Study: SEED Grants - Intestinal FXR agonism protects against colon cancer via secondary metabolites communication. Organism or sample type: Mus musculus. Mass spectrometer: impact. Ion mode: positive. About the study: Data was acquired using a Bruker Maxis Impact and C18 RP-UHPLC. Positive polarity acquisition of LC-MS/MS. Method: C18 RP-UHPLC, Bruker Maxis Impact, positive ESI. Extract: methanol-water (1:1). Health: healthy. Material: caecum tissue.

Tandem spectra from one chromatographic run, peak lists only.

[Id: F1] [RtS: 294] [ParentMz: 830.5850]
183.103  5%
243.137  4%
245.155  5%
271.173  10%
307.243  6%
335.240  14%
353.250  100%
354.253  18%
355.267  9%
371.260  59%
372.265  16%
373.275  9%
387.256  6%
389.271  82%
390.274  20%
405.264  5%
407.282  71%
408.284  21%
424.309  17%
425.315  5%
427.250  11%
429.263  17%
$$$$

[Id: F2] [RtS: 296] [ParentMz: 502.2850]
179.093  3%
183.104  2%
196.114  16%
197.120  100%
198.123  14%
210.095  1%
210.128  9%
211.099  23%
211.135  93%
212.104  3%
212.140  14%
213.143  2%
487.263  6%
488.264  1%
500.268  1%
502.284  66%
$$$$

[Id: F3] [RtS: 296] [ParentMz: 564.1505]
180.103  1%
183.103  2%
184.108  1%
197.120  1%
211.103  1%
211.140  1%
287.044  1%
290.090  1%
290.117  1%
291.092  5%
292.098  1%
413.312  1%
446.123  3%
447.123  1%
491.120  1%
503.143  3%
504.147  2%
505.136  53%
506.140  17%
507.142  3%
562.157  6%
564.150  100%
$$$$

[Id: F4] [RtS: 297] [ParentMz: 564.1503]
183.104  2%
209.085  1%
211.101  2%
211.135  1%
212.102  1%
285.041  1%
290.109  1%
291.096  2%
413.304  1%
414.309  2%
444.119  1%
446.121  5%
447.129  2%
491.113  1%
503.142  5%
504.143  2%
505.136  50%
506.139  19%
507.142  4%
543.189  1%
562.158  6%
564.149  100%
$$$$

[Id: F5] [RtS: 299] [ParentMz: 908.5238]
171.115  4%
197.125  6%
198.120  2%
210.093  20%
211.099  100%
211.132  11%
212.102  14%
217.137  2%
227.120  2%
303.173  2%
355.265  10%
373.274  4%
431.284  4%
464.291  3%
498.253  6%
498.344  4%
499.224  3%
500.235  7%
500.351  2%
501.276  2%
502.279  13%
760.923  3%
$$$$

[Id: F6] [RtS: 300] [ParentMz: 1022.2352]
110.071  2%
129.101  1%
136.076  3%
159.115  4%
183.106  2%
197.127  2%
319.241  2%
337.255  8%
338.259  3%
343.270  2%
355.266  91%
356.269  18%
357.275  2%
373.276  100%
373.336  1%
374.280  24%
375.282  3%
391.287  54%
392.288  13%
393.295  2%
618.157  3%
817.584  3%
$$$$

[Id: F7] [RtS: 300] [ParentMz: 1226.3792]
120.080  2%
159.117  2%
204.090  2%
337.256  5%
338.259  4%
355.265  57%
355.335  2%
356.269  16%
357.269  3%
366.145  2%
373.275  100%
374.279  25%
375.285  7%
391.287  43%
392.289  10%
393.294  2%
431.286  3%
591.317  2%
595.230  2%
800.568  2%
817.588  6%
818.596  3%
$$$$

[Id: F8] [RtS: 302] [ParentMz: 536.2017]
126.092  2%
181.086  2%
182.092  2%
183.103  7%
184.109  2%
197.119  2%
211.138  2%
225.115  2%
227.117  1%
245.052  3%
251.130  1%
262.054  9%
263.061  100%
263.134  1%
264.065  14%
265.063  3%
355.260  1%
465.254  2%
498.324  1%
533.350  2%
534.247  2%
534.339  1%
$$$$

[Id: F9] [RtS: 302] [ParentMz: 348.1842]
148.040  1%
177.089  1%
183.104  1%
196.114  14%
197.119  100%
198.122  10%
211.138  3%
212.136  3%
333.162  3%
348.180  7%
$$$$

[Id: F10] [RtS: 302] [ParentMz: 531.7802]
124.076  12%
148.078  11%
182.096  7%
183.103  60%
184.088  9%
184.105  13%
197.118  6%
211.133  23%
224.108  11%
225.114  100%
226.117  18%
239.132  29%
240.133  30%
262.129  12%
263.062  7%
272.132  6%
357.160  7%
358.166  6%
397.689  15%
398.693  5%
524.253  11%
525.260  8%
$$$$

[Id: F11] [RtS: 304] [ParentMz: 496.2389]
196.113  6%
197.119  18%
198.125  2%
210.129  17%
211.135  100%
212.138  9%
483.230  1%
$$$$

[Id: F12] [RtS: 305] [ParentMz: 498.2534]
149.135  2%
155.084  1%
159.121  1%
183.102  2%
196.112  9%
197.119  100%
197.158  2%
198.123  14%
210.129  13%
211.100  4%
211.135  97%
212.102  2%
212.139  14%
353.252  2%
383.293  1%
443.220  2%
445.215  1%
461.216  1%
463.231  2%
479.235  1%
480.254  1%
496.283  1%
$$$$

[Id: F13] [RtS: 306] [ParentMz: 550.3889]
115.086  5%
159.077  36%
176.103  5%
201.164  4%
215.180  9%
227.179  4%
229.160  6%
241.120  6%
321.259  20%
322.263  5%
339.270  43%
340.273  11%
471.360  17%
472.363  6%
497.340  100%
498.343  35%
499.347  6%
514.368  6%
515.357  5%
532.376  9%
533.382  4%
550.387  7%
$$$$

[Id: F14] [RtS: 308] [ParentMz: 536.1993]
159.067  1%
182.097  10%
183.103  100%
184.107  14%
262.054  3%
263.060  32%
264.063  4%
265.058  2%
$$$$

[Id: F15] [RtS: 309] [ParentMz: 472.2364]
83.088  1%
135.120  1%
146.060  7%
147.063  2%
159.067  2%
164.071  7%
170.094  1%
171.104  8%
182.097  2%
183.103  11%
184.105  1%
189.164  1%
195.101  3%
198.092  11%
199.098  100%
200.101  13%
247.168  1%
261.189  1%
274.145  28%
275.148  4%
357.281  3%
$$$$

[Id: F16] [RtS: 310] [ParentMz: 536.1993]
132.103  1%
182.097  10%
183.103  100%
184.107  11%
262.053  3%
263.060  29%
264.064  4%
265.058  2%
$$$$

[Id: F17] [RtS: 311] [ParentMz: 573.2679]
182.096  1%
183.102  2%
196.112  16%
197.119  100%
198.122  14%
199.121  1%
211.135  5%
357.279  1%
$$$$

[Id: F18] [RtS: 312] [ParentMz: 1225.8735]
337.253  1%
355.265  40%
356.268  9%
357.271  1%
373.275  100%
374.279  25%
375.281  3%
391.286  7%
392.290  2%
781.567  2%
782.568  1%
799.575  8%
800.580  4%
801.581  1%
817.586  27%
818.589  14%
819.591  4%
$$$$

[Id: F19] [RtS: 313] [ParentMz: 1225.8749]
337.255  2%
355.265  61%
356.268  15%
357.269  2%
373.275  100%
374.279  23%
375.283  3%
391.285  6%
392.291  2%
781.567  2%
782.568  1%
799.576  7%
800.580  4%
817.587  20%
818.590  11%
819.594  3%
$$$$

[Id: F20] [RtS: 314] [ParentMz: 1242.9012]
355.265  43%
356.268  12%
357.271  1%
373.276  100%
374.278  24%
375.281  3%
391.287  13%
392.288  3%
409.294  2%
426.324  84%
427.326  21%
428.330  4%
431.279  7%
781.566  2%
799.576  7%
800.579  4%
817.586  46%
818.590  23%
819.592  6%
834.611  5%
835.616  2%
839.569  2%
$$$$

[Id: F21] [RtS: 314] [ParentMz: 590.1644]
183.101  1%
196.112  1%
197.118  8%
472.136  4%
473.140  2%
517.136  1%
529.158  4%
530.155  1%
531.150  54%
532.152  19%
533.154  4%
588.168  5%
590.164  100%
$$$$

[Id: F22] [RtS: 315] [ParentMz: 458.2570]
179.093  2%
181.089  1%
182.097  11%
183.103  100%
184.106  16%
$$$$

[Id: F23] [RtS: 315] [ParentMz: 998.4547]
129.100  7%
159.074  4%
183.105  13%
197.117  8%
213.126  4%
216.101  4%
217.139  5%
218.074  4%
226.119  4%
282.184  6%
301.143  4%
311.144  6%
409.167  9%
410.166  5%
588.179  6%
590.163  100%
591.166  36%
591.260  5%
592.167  11%
630.166  5%
640.366  4%
855.281  4%
$$$$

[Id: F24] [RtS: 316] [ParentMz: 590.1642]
197.119  1%
472.137  3%
473.140  1%
517.137  1%
529.155  3%
530.155  1%
531.150  47%
532.154  16%
533.152  3%
588.170  6%
590.164  100%
$$$$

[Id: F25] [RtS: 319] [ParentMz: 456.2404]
166.076  1%
181.087  1%
182.096  16%
183.103  100%
184.106  18%
$$$$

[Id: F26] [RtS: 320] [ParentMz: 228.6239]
128.048  2%
131.072  4%
146.060  4%
147.044  3%
156.044  4%
163.062  2%
164.063  2%
165.071  4%
166.076  35%
167.081  9%
168.081  2%
169.092  2%
174.056  7%
180.083  3%
181.087  8%
182.096  18%
183.102  100%
184.108  21%
185.113  3%
198.068  3%
199.075  20%
200.077  6%
$$$$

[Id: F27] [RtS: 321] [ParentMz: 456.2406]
182.097  13%
183.103  100%
184.106  12%
$$$$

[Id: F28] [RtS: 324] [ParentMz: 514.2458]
177.077  1%
182.095  4%
183.102  31%
184.088  6%
185.092  1%
197.119  2%
211.133  2%
224.107  10%
225.113  100%
226.117  14%
227.120  1%
257.138  4%
285.133  2%
$$$$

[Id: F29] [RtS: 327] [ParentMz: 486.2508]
111.079  2%
146.060  10%
162.113  2%
164.074  2%
169.085  1%
170.097  2%
183.101  7%
184.111  1%
185.116  2%
196.109  2%
197.118  21%
198.089  7%
198.119  2%
199.097  1%
212.106  8%
213.113  100%
214.116  9%
230.156  1%
241.109  2%
256.131  3%
274.144  7%
275.141  2%
$$$$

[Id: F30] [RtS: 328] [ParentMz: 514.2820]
182.097  2%
183.103  3%
195.107  1%
196.111  5%
197.117  17%
198.123  2%
199.099  2%
210.127  15%
211.100  1%
211.134  100%
212.137  17%
213.138  1%
224.106  1%
225.115  5%
229.093  1%
241.107  3%
497.264  1%
499.258  1%
514.281  9%
$$$$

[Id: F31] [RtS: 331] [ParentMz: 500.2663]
177.080  4%
183.103  4%
196.111  7%
197.118  72%
198.124  10%
210.128  12%
211.134  100%
212.138  24%
213.146  4%
227.128  2%
244.133  3%
359.172  2%
373.191  3%
374.197  23%
375.200  3%
376.209  2%
386.162  3%
387.169  8%
388.172  3%
402.191  5%
467.285  2%
500.265  54%
$$$$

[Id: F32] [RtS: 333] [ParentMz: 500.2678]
99.079  3%
149.097  3%
177.075  3%
183.099  3%
196.110  9%
197.118  67%
198.123  12%
199.096  6%
209.080  3%
209.121  4%
210.127  16%
211.134  100%
212.139  25%
213.072  7%
213.147  12%
227.092  22%
374.196  23%
375.205  5%
387.168  10%
388.168  3%
402.193  4%
500.267  64%
$$$$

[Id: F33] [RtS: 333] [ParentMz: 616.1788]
197.120  1%
498.151  2%
499.154  1%
543.146  1%
555.168  2%
556.173  1%
557.165  35%
558.167  12%
559.169  3%
614.185  6%
616.177  100%
$$$$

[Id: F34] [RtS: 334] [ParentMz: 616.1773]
498.150  3%
499.156  1%
543.148  1%
544.150  1%
555.168  3%
556.171  1%
557.164  43%
558.167  15%
559.170  3%
614.182  6%
616.177  100%
$$$$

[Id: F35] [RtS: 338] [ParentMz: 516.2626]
81.071  1%
95.086  1%
153.062  1%
197.118  8%
198.091  2%
199.097  67%
200.099  9%
210.124  1%
211.134  13%
212.138  2%
213.119  1%
240.101  7%
241.107  100%
242.113  15%
262.256  1%
324.114  1%
343.115  1%
353.243  1%
413.265  1%
431.245  2%
449.264  2%
456.157  3%
$$$$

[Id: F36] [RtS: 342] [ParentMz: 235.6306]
131.072  2%
145.054  2%
146.060  4%
147.043  3%
152.074  1%
155.084  2%
159.065  2%
162.054  1%
163.062  5%
164.070  3%
165.070  2%
166.077  1%
167.080  2%
169.086  2%
181.088  6%
182.095  12%
183.102  100%
184.106  13%
196.110  5%
197.119  32%
198.124  10%
218.083  2%
$$$$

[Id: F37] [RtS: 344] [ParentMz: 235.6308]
117.057  2%
146.060  2%
162.053  2%
163.061  4%
164.069  2%
165.069  2%
166.078  6%
167.079  2%
168.080  2%
169.086  4%
170.092  3%
171.104  2%
174.052  1%
180.080  2%
181.086  6%
182.095  21%
183.102  100%
184.105  17%
195.101  2%
196.108  8%
197.118  39%
198.124  8%
$$$$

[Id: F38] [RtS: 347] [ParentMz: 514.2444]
83.087  3%
146.060  16%
148.076  8%
149.081  2%
159.064  5%
162.116  2%
164.070  20%
179.093  2%
198.090  5%
199.097  53%
200.100  4%
211.133  7%
225.114  3%
228.102  4%
240.104  8%
241.108  87%
242.111  11%
256.132  5%
274.144  100%
275.148  17%
276.154  4%
386.162  3%
$$$$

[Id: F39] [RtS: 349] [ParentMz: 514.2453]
145.096  1%
169.097  1%
182.097  4%
183.101  21%
184.084  3%
184.104  5%
185.092  1%
196.106  2%
197.117  4%
199.097  3%
211.136  2%
224.106  11%
225.113  100%
225.159  2%
226.116  15%
227.117  1%
237.114  1%
238.113  2%
241.106  1%
274.145  3%
319.258  1%
355.268  1%
$$$$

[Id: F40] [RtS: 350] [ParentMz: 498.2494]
182.095  7%
183.102  37%
184.087  10%
185.091  2%
211.133  1%
224.106  10%
225.113  100%
226.116  15%
$$$$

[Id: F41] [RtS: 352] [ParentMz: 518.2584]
113.091  2%
143.087  2%
161.130  2%
182.102  2%
183.101  5%
196.113  15%
197.118  100%
198.120  20%
209.077  2%
211.133  5%
212.135  2%
228.102  2%
260.991  2%
337.256  2%
344.154  2%
393.156  2%
426.269  2%
427.258  3%
499.267  2%
515.329  2%
516.336  2%
516.391  3%
$$$$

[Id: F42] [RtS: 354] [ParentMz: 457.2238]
84.044  2%
147.118  2%
149.096  2%
157.087  2%
159.068  1%
159.118  2%
161.102  1%
166.078  2%
177.073  2%
182.093  7%
183.102  75%
184.087  100%
185.089  11%
187.113  2%
197.118  5%
201.166  1%
205.157  2%
211.132  6%
218.071  2%
219.137  2%
268.113  1%
438.084  3%
$$$$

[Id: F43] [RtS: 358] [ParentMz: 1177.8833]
195.138  2%
215.179  1%
243.210  2%
321.257  2%
339.268  12%
340.271  3%
357.279  100%
358.282  48%
359.285  5%
375.289  31%
376.292  8%
393.299  4%
767.581  5%
768.584  3%
785.591  25%
786.594  13%
787.597  3%
$$$$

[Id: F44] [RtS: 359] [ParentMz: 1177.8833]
195.138  1%
339.268  6%
340.270  2%
357.278  100%
358.282  26%
359.284  3%
375.289  14%
376.292  3%
393.300  2%
767.581  2%
768.585  1%
785.591  10%
786.595  5%
787.596  1%
$$$$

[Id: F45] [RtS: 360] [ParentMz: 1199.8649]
413.267  22%
414.270  8%
415.281  100%
416.285  24%
417.288  4%
433.292  26%
434.295  7%
435.299  1%
807.574  16%
808.574  7%
809.578  2%
$$$$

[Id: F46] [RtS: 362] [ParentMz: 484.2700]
196.111  11%
197.118  89%
198.121  16%
199.124  1%
210.127  8%
211.133  100%
212.137  18%
213.141  1%
466.259  2%
469.246  7%
470.250  2%
484.270  74%
$$$$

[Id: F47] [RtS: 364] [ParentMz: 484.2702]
196.111  19%
197.118  93%
198.121  18%
199.125  1%
210.127  13%
211.133  100%
212.138  19%
213.142  1%
358.165  1%
466.259  2%
469.246  6%
470.249  2%
484.270  60%
$$$$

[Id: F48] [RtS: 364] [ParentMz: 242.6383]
118.064  1%
146.058  1%
147.044  1%
155.082  3%
158.059  1%
163.060  4%
164.070  2%
167.084  1%
176.077  1%
181.088  2%
182.095  4%
183.103  3%
185.117  2%
194.100  1%
195.104  1%
196.110  16%
197.117  100%
198.121  16%
210.126  2%
211.133  9%
212.136  3%
214.122  2%
$$$$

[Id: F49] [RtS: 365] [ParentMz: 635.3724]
84.054  7%
85.058  8%
97.050  8%
117.068  14%
118.034  7%
120.081  8%
130.089  12%
145.100  12%
173.040  8%
183.062  7%
183.102  8%
197.117  19%
204.149  7%
242.141  10%
266.163  7%
302.099  7%
355.191  8%
374.686  8%
412.395  7%
506.327  7%
599.207  7%
635.368  100%
$$$$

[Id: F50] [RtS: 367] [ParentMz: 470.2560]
182.095  11%
183.102  100%
184.105  10%
185.109  2%
191.089  2%
197.119  6%
198.121  2%
$$$$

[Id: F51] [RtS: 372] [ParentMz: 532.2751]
113.060  3%
183.104  5%
196.115  7%
197.119  25%
198.123  5%
199.111  4%
210.123  10%
211.134  100%
212.136  17%
291.150  4%
308.261  3%
337.252  3%
385.238  3%
405.198  3%
440.279  4%
441.283  3%
453.231  3%
484.269  4%
513.346  3%
529.371  21%
530.371  10%
532.281  3%
$$$$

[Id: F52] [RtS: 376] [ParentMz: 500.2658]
146.060  8%
170.095  1%
178.086  3%
183.100  2%
191.104  2%
197.115  6%
198.087  7%
211.132  4%
212.107  11%
212.136  3%
213.017  1%
213.112  100%
213.150  2%
214.114  13%
238.130  1%
256.134  3%
257.130  1%
269.226  2%
288.160  11%
289.164  3%
358.152  1%
500.272  2%
$$$$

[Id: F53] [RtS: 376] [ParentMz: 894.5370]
110.071  14%
120.082  12%
136.078  13%
154.050  10%
182.096  16%
183.102  13%
196.112  14%
197.118  100%
198.122  30%
203.099  16%
210.125  13%
211.135  18%
212.112  14%
212.140  11%
217.136  12%
221.134  11%
351.191  13%
360.259  11%
504.342  13%
522.357  14%
562.360  15%
634.550  11%
$$$$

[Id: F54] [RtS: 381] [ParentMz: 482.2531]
126.047  6%
143.084  6%
149.130  6%
157.100  6%
184.083  5%
196.110  29%
197.117  100%
197.199  6%
198.120  11%
210.122  15%
211.133  77%
213.140  5%
239.130  7%
253.116  6%
256.064  6%
278.804  6%
285.140  7%
307.232  6%
325.012  6%
411.320  13%
467.229  25%
482.253  63%
$$$$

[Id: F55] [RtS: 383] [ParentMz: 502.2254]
182.095  5%
183.102  35%
184.105  6%
197.119  1%
211.133  1%
213.060  1%
214.066  4%
228.083  10%
229.090  100%
230.092  16%
231.088  4%
455.232  1%
$$$$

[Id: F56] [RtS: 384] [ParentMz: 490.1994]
159.065  1%
181.086  2%
197.120  1%
216.057  12%
217.063  100%
218.065  12%
219.060  23%
220.063  3%
$$$$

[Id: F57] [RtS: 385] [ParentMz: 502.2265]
163.125  2%
169.102  2%
182.096  3%
183.103  42%
183.152  3%
184.107  6%
196.112  5%
197.117  11%
211.134  5%
212.134  2%
213.061  2%
214.066  10%
228.083  14%
229.089  100%
230.093  16%
230.124  2%
231.086  4%
363.167  2%
383.302  2%
485.318  2%
494.259  3%
500.280  3%
$$$$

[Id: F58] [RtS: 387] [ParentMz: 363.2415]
77.035  3%
78.006  4%
79.055  3%
100.111  17%
119.090  4%
159.111  3%
170.055  3%
184.116  3%
190.997  3%
196.111  11%
197.117  100%
197.211  3%
198.122  18%
210.128  6%
211.133  93%
212.135  17%
216.100  3%
227.179  3%
228.854  3%
249.068  3%
300.874  3%
344.958  3%
$$$$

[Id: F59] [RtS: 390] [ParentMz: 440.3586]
89.055  6%
120.083  7%
121.099  6%
133.088  10%
145.098  4%
149.101  5%
159.118  8%
177.113  7%
185.192  6%
195.121  4%
196.110  9%
197.116  100%
197.219  4%
198.120  16%
210.126  4%
211.132  33%
212.141  6%
215.183  4%
253.147  4%
423.328  8%
427.237  13%
428.240  5%
$$$$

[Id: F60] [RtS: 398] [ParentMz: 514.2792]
131.077  2%
146.060  3%
158.109  2%
183.104  3%
195.130  2%
197.117  5%
211.099  5%
211.132  3%
212.105  29%
213.112  2%
225.111  2%
226.121  16%
227.129  100%
228.133  12%
251.180  2%
288.160  10%
338.204  2%
392.145  2%
459.246  2%
511.230  2%
511.333  2%
514.279  16%
$$$$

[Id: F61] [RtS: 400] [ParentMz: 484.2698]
182.094  1%
183.102  3%
196.111  10%
197.117  100%
198.121  14%
211.134  1%
$$$$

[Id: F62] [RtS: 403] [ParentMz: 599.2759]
141.017  3%
165.056  2%
165.127  2%
167.083  2%
168.091  32%
211.093  2%
217.026  3%
241.192  3%
270.979  2%
298.147  2%
325.132  16%
326.139  100%
327.146  23%
328.147  2%
349.882  2%
384.359  2%
385.346  3%
420.921  2%
425.347  4%
467.199  3%
467.270  2%
599.279  5%
$$$$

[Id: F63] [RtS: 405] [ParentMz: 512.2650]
151.073  2%
183.084  4%
183.105  1%
184.086  26%
185.086  3%
196.108  2%
197.119  6%
210.128  1%
211.104  1%
211.136  6%
212.136  2%
224.106  9%
225.113  100%
226.117  12%
227.118  1%
233.188  2%
293.212  1%
$$$$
